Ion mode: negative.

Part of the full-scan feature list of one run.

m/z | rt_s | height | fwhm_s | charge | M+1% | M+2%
334.781 | 1080 | 5.4e1 | 8 | - | - | -
395.774 | 1080 | 5.0e1 | 10 | - | - | -
497.708 | 1080 | 2.8e1 | 9 | - | - | -
831.487 | 1080 | 2.8e1 | 10 | - | - | -
278.844 | 1080 | 2.4e1 | 10 | - | - | -
496.696 | 1081 | 6.4e1 | 5 | - | - | -
218.867 | 1081 | 4.7e1 | 6 | - | - | -
658.629 | 1081 | 4.0e1 | 7 | - | - | -
730.545 | 1081 | 3.8e1 | 8 | - | - | -
173.870 | 1082 | 3.2e1 | 6 | - | - | -
641.583 | 1082 | 2.8e1 | 6 | - | - | -
609.599 | 1082 | 2.5e1 | 12 | - | - | -
567.638 | 1083 | 3.7e1 | 6 | - | - | -
379.737 | 1083 | 2.9e1 | 10 | - | - | -
148.900 | 1083 | 2.7e1 | 30 | - | - | -
396.774 | 1083 | 2.7e1 | 6 | - | - | -
233.817 | 1084 | 2.6e1 | 7 | - | - | -
144.894 | 1085 | 3.8e1 | 28 | - | - | -
190.877 | 1085 | 3.8e1 | 15 | - | - | -
140.898 | 1085 | 3.6e1 | 36 | - | - | -
564.633 | 1085 | 3.3e1 | 10 | - | - | -
711.522 | 1085 | 2.4e1 | 9 | - | - | -
451.685 | 1086 | 4.2e1 | 6 | - | - | -
421.743 | 1086 | 3.4e1 | 7 | - | - | -
669.533 | 1086 | 2.6e1 | 7 | - | - | -
306.779 | 1087 | 7.3e1 | 49 | - | - | -
358.715 | 1087 | 3.4e1 | 5 | - | - | -
356.710 | 1087 | 3.2e1 | 4 | - | - | -
359.708 | 1087 | 3.2e1 | 32 | - | - | -
636.586 | 1087 | 2.9e1 | 6 | - | - | -
217.823 | 1088 | 3.8e1 | 13 | - | - | -
448.672 | 1088 | 3.7e1 | 19 | - | - | -
404.701 | 1088 | 2.9e1 | 10 | - | - | -
218.825 | 1088 | 2.7e1 | 13 | - | - | -
446.671 | 1088 | 2.5e1 | 13 | - | - | -
304.780 | 1089 | 8.0e1 | 18 | - | - | -
308.779 | 1089 | 5.8e1 | 35 | - | - | -
449.683 | 1089 | 3.9e1 | 5 | - | - | -
305.783 | 1090 | 6.4e1 | 12 | - | - | -
361.714 | 1090 | 3.6e1 | 18 | - | - | -
299.776 | 1090 | 3.2e1 | 15 | - | - | -
408.711 | 1090 | 2.9e1 | 5 | - | - | -
452.678 | 1090 | 2.9e1 | 20 | - | - | -
402.701 | 1090 | 2.6e1 | 12 | - | - | -
217.817 | 1090 | 2.6e1 | 15 | - | - | -
357.711 | 1091 | 2.9e1 | 15 | - | - | -
364.718 | 1091 | 2.9e1 | 11 | - | - | -
710.452 | 1091 | 2.4e1 | 9 | - | - | -
362.717 | 1092 | 3.7e1 | 13 | - | - | -
190.884 | 1092 | 2.9e1 | 10 | - | - | -
453.701 | 1092 | 2.6e1 | 5 | - | - | -
302.782 | 1093 | 6.9e1 | 32 | - | - | -
303.783 | 1093 | 5.1e1 | 34 | - | - | -
249.807 | 1093 | 3.0e1 | 10 | - | - | -
215.823 | 1093 | 2.8e1 | 16 | - | - | -
404.710 | 1093 | 2.6e1 | 18 | - | - | -
518.613 | 1093 | 2.5e1 | 8 | - | - | -
307.782 | 1094 | 5.5e1 | 31 | - | - | -
301.784 | 1097 | 4.1e1 | 26 | - | - | -
358.711 | 1097 | 2.9e1 | 17 | - | - | -
356.707 | 1097 | 2.5e1 | 6 | - | - | -
307.787 | 1098 | 5.5e1 | 15 | - | - | -
310.780 | 1098 | 3.4e1 | 9 | - | - | -
424.745 | 1099 | 2.7e1 | 6 | - | - | -
364.729 | 1099 | 2.5e1 | 7 | - | - | -
148.897 | 1099 | 2.4e1 | 9 | - | - | -
300.782 | 1101 | 3.0e1 | 9 | - | - | -
298.783 | 1102 | 2.6e1 | 10 | - | - | -
250.936 | 1106 | 3.5e1 | 8 | - | - | -
304.778 | 1108 | 5.7e1 | 8 | - | - | -
450.681 | 1109 | 2.3e1 | 8 | - | - | -
143.898 | 1110 | 2.8e1 | 27 | - | - | -
364.719 | 1111 | 2.6e1 | 8 | - | - | -
304.782 | 1115 | 5.7e1 | 13 | - | - | -
302.776 | 1115 | 4.7e1 | 8 | - | - | -
248.937 | 1115 | 4.1e1 | 52 | - | - | -
300.783 | 1116 | 2.7e1 | 9 | - | - | -
362.718 | 1118 | 2.6e1 | 7 | - | - | -
301.783 | 1119 | 2.9e1 | 10 | - | - | -
302.780 | 1122 | 5.0e1 | 9 | - | - | -
246.932 | 1126 | 3.6e1 | 33 | - | - | -
307.784 | 1128 | 3.3e1 | 16 | - | - | -
302.787 | 1131 | 4.5e1 | 6 | - | - | -
250.940 | 1134 | 3.5e1 | 14 | - | - | -
304.778 | 1135 | 4.4e1 | 9 | - | - | -
302.781 | 1135 | 4.1e1 | 10 | - | - | -
304.784 | 1138 | 4.3e1 | 24 | - | - | -
247.933 | 1138 | 2.5e1 | 13 | - | - | -
303.780 | 1142 | 2.8e1 | 9 | - | - | -
248.934 | 1144 | 4.7e1 | 16 | - | - | -
305.779 | 1145 | 3.2e1 | 19 | - | - | -
246.936 | 1146 | 3.6e1 | 20 | - | - | -
302.785 | 1146 | 3.6e1 | 11 | - | - | -
299.782 | 1146 | 2.6e1 | 10 | - | - | -
300.780 | 1146 | 2.5e1 | 12 | - | - | -
301.786 | 1146 | 2.3e1 | 8 | - | - | -
248.937 | 1148 | 4.2e1 | 9 | - | - | -
307.783 | 1148 | 3.3e1 | 19 | - | - | -
146.894 | 1151 | 3.0e1 | 7 | - | - | -
301.779 | 1151 | 2.3e1 | 11 | - | - | -
